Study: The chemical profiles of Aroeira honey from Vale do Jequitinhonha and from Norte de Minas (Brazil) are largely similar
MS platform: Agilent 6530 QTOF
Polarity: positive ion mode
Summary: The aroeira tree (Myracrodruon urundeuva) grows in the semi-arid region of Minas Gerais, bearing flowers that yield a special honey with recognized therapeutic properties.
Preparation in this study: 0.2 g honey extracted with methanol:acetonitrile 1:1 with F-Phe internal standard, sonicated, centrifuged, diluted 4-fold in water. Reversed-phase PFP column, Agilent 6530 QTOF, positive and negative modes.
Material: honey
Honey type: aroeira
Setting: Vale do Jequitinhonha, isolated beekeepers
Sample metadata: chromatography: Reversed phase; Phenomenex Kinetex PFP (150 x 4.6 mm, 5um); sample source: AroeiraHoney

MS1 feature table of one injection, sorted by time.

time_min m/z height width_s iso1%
9.10 351.090 9.8e2 7 -
9.12 108.081 2.0e3 33 -
9.12 267.121 1.3e3 4 -
9.13 334.107 2.3e3 12 -
9.14 377.143 1.9e3 4 -
9.14 455.153 1.6e3 5 -
9.15 109.071 1.6e3 9 -
9.15 309.124 1.6e3 8 -
9.15 223.096 1.0e3 7 -
9.15 120.911 8.9e2 10 -
9.15 123.115 1.3e3 9 -
9.15 357.209 1.2e3 5 -
9.15 233.137 1.1e3 8 -
9.15 123.080 1.1e3 9 -
9.15 446.798 9.3e2 6 -
9.16 379.149 1.5e3 8 -
9.16 107.050 8.6e2 4 -
9.17 105.070 1.4e3 6 -
9.17 243.091 1.4e3 3 -
9.17 399.127 1.1e3 11 -
9.17 204.983 8.4e2 3 -
9.18 191.073 1.9e3 3 -
9.18 111.011 1.3e3 5 -
9.18 221.102 1.3e3 4 -
9.18 142.947 9.2e2 11 -
9.19 172.101 2.5e3 3 -
9.19 279.046 2.5e3 4 -
9.19 143.002 2.4e3 4 -
9.19 109.101 2.3e3 5 -
9.19 387.168 2.2e3 4 28
9.19 383.298 2.1e3 5 -
9.19 478.233 1.9e3 2 -
9.19 199.117 1.9e3 3 -
9.19 253.053 1.9e3 5 -
9.19 223.063 1.5e3 7 -
9.19 509.172 1.3e3 3 -
9.19 225.057 1.2e3 4 -
9.19 267.065 1.2e3 10 -
9.19 357.147 1.2e3 5 -
9.19 291.083 1.1e3 2 -
